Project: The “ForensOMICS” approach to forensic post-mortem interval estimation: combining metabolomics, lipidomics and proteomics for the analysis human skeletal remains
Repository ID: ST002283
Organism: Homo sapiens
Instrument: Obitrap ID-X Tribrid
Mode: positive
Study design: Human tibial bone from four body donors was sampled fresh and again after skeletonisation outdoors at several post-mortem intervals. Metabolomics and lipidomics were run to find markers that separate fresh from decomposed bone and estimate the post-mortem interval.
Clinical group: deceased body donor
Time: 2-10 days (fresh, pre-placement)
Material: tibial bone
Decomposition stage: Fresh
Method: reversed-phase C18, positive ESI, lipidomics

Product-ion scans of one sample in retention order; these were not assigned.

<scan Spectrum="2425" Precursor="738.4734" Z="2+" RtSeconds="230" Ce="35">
<peak_list>
<pt productMz="126.6888" int="225"/>
<pt productMz="127.0095" int="266"/>
<pt productMz="128.9272" int="265"/>
<pt productMz="133.8979" int="268"/>
<pt productMz="147.3312" int="343"/>
<pt productMz="147.3400" int="374"/>
<pt productMz="147.3511" int="816"/>
<pt productMz="147.3612" int="1270"/>
<pt productMz="147.3719" int="374"/>
<pt productMz="147.3811" int="497"/>
<pt productMz="173.4554" int="1486"/>
<pt productMz="173.4650" int="1360"/>
<pt productMz="201.9538" int="294"/>
<pt productMz="226.3635" int="307"/>
<pt productMz="227.1279" int="514"/>
<pt productMz="271.0325" int="372"/>
<pt productMz="339.2899" int="574"/>
<pt productMz="351.4164" int="442"/>
<pt productMz="427.3076" int="533"/>
<pt productMz="460.0517" int="436"/>
<pt productMz="483.4782" int="446"/>
<pt productMz="496.1756" int="442"/>
<pt productMz="521.3480" int="503"/>
<pt productMz="523.3685" int="384"/>
<pt productMz="533.4183" int="689"/>
<pt productMz="575.5094" int="410"/>
<pt productMz="577.8591" int="391"/>
<pt productMz="670.4743" int="704"/>
<pt productMz="703.5137" int="1087"/>
<pt productMz="738.4773" int="10000"/>
<pt productMz="927.8980" int="402"/>
<pt productMz="976.6526" int="384"/>
<pt productMz="1282.1672" int="441"/>
<pt productMz="1437.9614" int="1246"/>
<pt productMz="1453.9528" int="1344"/>
</peak_list>
</scan>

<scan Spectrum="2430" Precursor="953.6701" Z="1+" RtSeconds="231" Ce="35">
<peak_list>
<pt productMz="95.0856" int="114"/>
<pt productMz="102.9879" int="63"/>
<pt productMz="105.9622" int="200"/>
<pt productMz="105.9665" int="185"/>
<pt productMz="108.9393" int="64"/>
<pt productMz="121.1014" int="88"/>
<pt productMz="129.1539" int="76"/>
<pt productMz="133.0860" int="94"/>
<pt productMz="135.1166" int="99"/>
<pt productMz="172.0859" int="85"/>
<pt productMz="551.5833" int="136"/>
<pt productMz="690.3766" int="121"/>
<pt productMz="953.6752" int="10000"/>
</peak_list>
</scan>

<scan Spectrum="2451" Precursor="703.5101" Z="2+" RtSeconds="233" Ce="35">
<peak_list>
<pt productMz="173.4630" int="767"/>
<pt productMz="705.5266" int="10000"/>
</peak_list>
</scan>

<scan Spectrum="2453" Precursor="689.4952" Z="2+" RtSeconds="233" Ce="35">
<peak_list>
<pt productMz="353.2306" int="334"/>
<pt productMz="691.5131" int="10000"/>
</peak_list>
</scan>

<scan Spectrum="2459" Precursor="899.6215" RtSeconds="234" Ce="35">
<peak_list>
<pt productMz="93.0704" int="354"/>
<pt productMz="95.0857" int="425"/>
<pt productMz="199.2223" int="627"/>
<pt productMz="239.2915" int="615"/>
<pt productMz="673.5022" int="762"/>
<pt productMz="899.6140" int="10000"/>
</peak_list>
</scan>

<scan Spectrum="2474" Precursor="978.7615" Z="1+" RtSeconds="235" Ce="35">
<peak_list>
<pt productMz="107.0857" int="4053"/>
<pt productMz="109.1014" int="4800"/>
<pt productMz="121.1016" int="3936"/>
<pt productMz="141.8559" int="3381"/>
<pt productMz="277.2158" int="8730"/>
<pt productMz="291.1975" int="5347"/>
<pt productMz="491.3793" int="5820"/>
<pt productMz="493.3914" int="4985"/>
<pt productMz="507.3711" int="8530"/>
<pt productMz="527.8685" int="5215"/>
<pt productMz="547.4036" int="5244"/>
<pt productMz="587.4692" int="8784"/>
<pt productMz="615.4993" int="10000"/>
<pt productMz="629.4807" int="9829"/>
<pt productMz="631.4913" int="8115"/>
</peak_list>
</scan>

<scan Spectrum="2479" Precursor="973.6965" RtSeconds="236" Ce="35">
<peak_list>
<pt productMz="100.0083" int="153"/>
<pt productMz="127.8309" int="191"/>
<pt productMz="204.8444" int="310"/>
<pt productMz="211.8411" int="294"/>
<pt productMz="240.1224" int="261"/>
<pt productMz="293.2122" int="472"/>
<pt productMz="294.2813" int="312"/>
<pt productMz="537.4601" int="341"/>
<pt productMz="565.9643" int="359"/>
<pt productMz="627.4664" int="384"/>
<pt productMz="645.4778" int="782"/>
<pt productMz="647.4872" int="348"/>
<pt productMz="675.9209" int="336"/>
<pt productMz="717.4559" int="445"/>
<pt productMz="727.4673" int="298"/>
<pt productMz="885.6086" int="380"/>
<pt productMz="973.7003" int="10000"/>
</peak_list>
</scan>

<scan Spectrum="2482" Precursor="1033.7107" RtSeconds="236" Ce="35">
<peak_list>
<pt productMz="133.0864" int="5685"/>
<pt productMz="166.1830" int="6234"/>
<pt productMz="172.9424" int="6492"/>
<pt productMz="198.0489" int="6644"/>
<pt productMz="249.0146" int="7424"/>
<pt productMz="475.9068" int="7966"/>
<pt productMz="759.5388" int="10000"/>
</peak_list>
</scan>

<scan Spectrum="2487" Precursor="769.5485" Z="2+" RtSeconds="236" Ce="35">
<peak_list>
<pt productMz="133.0861" int="9883"/>
<pt productMz="138.9923" int="755"/>
<pt productMz="159.0302" int="646"/>
<pt productMz="173.4609" int="10000"/>
<pt productMz="177.1124" int="4866"/>
<pt productMz="199.1257" int="1729"/>
<pt productMz="221.1389" int="2375"/>
<pt productMz="226.8960" int="752"/>
<pt productMz="252.9376" int="801"/>
<pt productMz="273.6784" int="1046"/>
<pt productMz="341.3422" int="1544"/>
<pt productMz="352.4641" int="942"/>
<pt productMz="353.2185" int="1124"/>
<pt productMz="385.3703" int="1490"/>
<pt productMz="413.2861" int="795"/>
<pt productMz="423.2319" int="812"/>
<pt productMz="493.3904" int="1013"/>
<pt productMz="498.7994" int="917"/>
<pt productMz="769.5454" int="1305"/>
</peak_list>
</scan>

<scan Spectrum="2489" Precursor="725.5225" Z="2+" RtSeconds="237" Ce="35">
<peak_list>
<pt productMz="133.0860" int="6855"/>
<pt productMz="134.0891" int="871"/>
<pt productMz="141.7922" int="648"/>
<pt productMz="151.4410" int="644"/>
<pt productMz="165.6837" int="740"/>
<pt productMz="173.4615" int="10000"/>
<pt productMz="177.1125" int="3262"/>
<pt productMz="188.4770" int="696"/>
<pt productMz="208.3462" int="905"/>
<pt productMz="212.6522" int="790"/>
<pt productMz="221.1388" int="1528"/>
<pt productMz="223.2984" int="1074"/>
<pt productMz="243.1514" int="1024"/>
<pt productMz="283.1767" int="923"/>
<pt productMz="348.7874" int="878"/>
<pt productMz="385.3698" int="1165"/>
<pt productMz="405.4560" int="847"/>
<pt productMz="531.4074" int="878"/>
<pt productMz="700.4287" int="914"/>
<pt productMz="717.5120" int="933"/>
<pt productMz="861.2769" int="902"/>
<pt productMz="871.6177" int="1034"/>
<pt productMz="912.2087" int="916"/>
</peak_list>
</scan>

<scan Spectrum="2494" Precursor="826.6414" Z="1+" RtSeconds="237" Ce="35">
<peak_list>
<pt productMz="93.0698" int="5407"/>
<pt productMz="95.0857" int="9337"/>
<pt productMz="98.9036" int="3623"/>
<pt productMz="100.0747" int="4208"/>
<pt productMz="109.1013" int="7084"/>
<pt productMz="126.0686" int="4307"/>
<pt productMz="136.9474" int="5396"/>
<pt productMz="151.9319" int="6038"/>
<pt productMz="184.0737" int="8760"/>
<pt productMz="197.0648" int="5687"/>
<pt productMz="252.9910" int="6075"/>
<pt productMz="270.0705" int="6388"/>
<pt productMz="466.3012" int="7288"/>
<pt productMz="467.3730" int="9202"/>
<pt productMz="483.3700" int="10000"/>
<pt productMz="484.3682" int="7531"/>
<pt productMz="803.7330" int="7509"/>
</peak_list>
</scan>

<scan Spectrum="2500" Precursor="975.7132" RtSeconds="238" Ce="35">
<peak_list>
<pt productMz="109.1009" int="235"/>
<pt productMz="119.9957" int="228"/>
<pt productMz="132.0552" int="264"/>
<pt productMz="133.0861" int="454"/>
<pt productMz="166.0173" int="310"/>
<pt productMz="205.7594" int="339"/>
<pt productMz="240.8867" int="311"/>
<pt productMz="279.0813" int="301"/>
<pt productMz="335.2575" int="331"/>
<pt productMz="616.5046" int="378"/>
<pt productMz="645.4714" int="610"/>
<pt productMz="647.4849" int="435"/>
<pt productMz="719.4717" int="476"/>
<pt productMz="722.7821" int="331"/>
<pt productMz="975.7101" int="10000"/>
</peak_list>
</scan>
